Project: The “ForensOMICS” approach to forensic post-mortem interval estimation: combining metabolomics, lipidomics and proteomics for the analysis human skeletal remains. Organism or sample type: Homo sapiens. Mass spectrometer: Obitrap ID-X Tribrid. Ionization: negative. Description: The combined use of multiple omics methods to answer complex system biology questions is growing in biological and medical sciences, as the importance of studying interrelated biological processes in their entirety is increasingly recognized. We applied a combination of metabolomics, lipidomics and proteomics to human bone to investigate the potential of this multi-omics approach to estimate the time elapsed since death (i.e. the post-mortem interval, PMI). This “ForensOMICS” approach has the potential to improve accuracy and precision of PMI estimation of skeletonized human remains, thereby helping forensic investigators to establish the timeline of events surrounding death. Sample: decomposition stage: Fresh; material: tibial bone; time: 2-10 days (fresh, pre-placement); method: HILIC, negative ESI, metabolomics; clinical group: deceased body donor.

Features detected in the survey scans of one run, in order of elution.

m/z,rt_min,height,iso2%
451.020,1.91,3.5e4,-
511.078,1.92,1.3e5,27
624.319,1.92,6.9e4,-
623.472,1.92,6.7e4,-
565.126,1.92,6.4e4,-
445.294,1.92,6.3e4,-
791.263,1.92,6.0e4,-
729.496,1.92,5.5e4,-
410.160,1.92,5.4e4,-
363.252,1.92,5.4e4,-
504.278,1.92,4.7e4,-
579.066,1.92,4.5e4,-
455.140,1.92,4.3e4,-
621.417,1.92,4.2e4,-
659.102,1.92,4.1e4,-
613.105,1.92,4.1e4,-
592.313,1.92,4.0e4,-
617.389,1.92,3.9e4,-
442.254,1.92,3.8e4,-
383.141,1.92,3.7e4,-
729.390,1.92,3.6e4,-
666.123,1.92,3.5e4,-
367.214,1.93,1.7e5,-
375.023,1.93,7.6e4,-
389.074,1.93,5.9e4,-
435.080,1.93,4.4e4,-
411.240,1.94,1.5e5,-
741.586,1.94,5.4e4,-
405.248,1.94,4.6e4,-
355.175,1.94,4.5e4,-
645.418,1.94,3.9e4,-
665.389,1.95,9.3e4,-
591.461,1.95,4.2e4,-
497.026,1.96,9.6e4,-
499.292,1.96,7.6e4,-
687.370,1.96,6.3e4,-
543.318,1.96,4.5e4,-
641.337,1.96,3.6e4,-
709.527,1.96,3.6e4,-
389.253,1.97,1.0e5,-
582.339,1.97,9.1e4,-
637.488,1.98,1.2e5,-
455.266,1.98,1.1e5,-
507.029,1.98,8.8e4,29
679.135,1.98,7.9e4,-
553.329,1.98,6.7e4,-
747.122,1.98,4.4e4,-
593.476,1.98,4.2e4,-
441.188,1.98,4.1e4,-
879.297,1.98,3.9e4,-
439.352,1.99,1.6e5,-
355.188,1.99,1.3e5,32
679.404,1.99,9.8e4,24
421.028,1.99,7.8e4,-
527.357,1.99,7.5e4,-
638.334,1.99,7.1e4,-
435.294,1.99,6.7e4,-
456.342,1.99,5.8e4,-
424.176,1.99,5.4e4,-
733.553,1.99,5.1e4,-
539.091,1.99,4.8e4,-
880.299,1.99,4.3e4,-
587.344,1.99,4.3e4,-
537.143,1.99,4.2e4,-
743.514,1.99,4.1e4,-
575.068,1.99,4.0e4,-
397.156,1.99,3.9e4,-
659.428,1.99,3.9e4,-
469.155,1.99,3.6e4,-
437.165,1.99,3.5e4,-
366.233,1.99,3.5e4,-
611.147,2.00,1.2e5,-
452.276,2.00,9.4e4,-
785.558,2.00,7.4e4,-
524.249,2.00,6.9e4,-
701.387,2.00,6.5e4,-
739.461,2.00,4.0e4,-
521.081,2.01,1.9e5,32
433.216,2.01,7.9e4,-
459.147,2.01,5.9e4,-
699.073,2.01,5.0e4,44
501.204,2.01,4.5e4,-
608.354,2.01,3.7e4,-
605.130,2.01,3.6e4,-
365.229,2.02,1.8e5,-
405.240,2.02,6.4e4,-
485.067,2.02,4.7e4,-
604.351,2.02,4.2e4,-
699.539,2.02,3.6e4,-
569.191,2.02,3.6e4,-
381.229,2.03,2.0e5,-
585.096,2.03,1.9e5,33
413.252,2.03,1.5e5,-
417.208,2.03,1.2e5,-
373.201,2.03,1.0e5,-
723.466,2.03,7.3e4,-
853.600,2.03,7.2e4,-
445.083,2.03,7.2e4,-
463.093,2.03,7.0e4,-
387.215,2.03,7.0e4,-
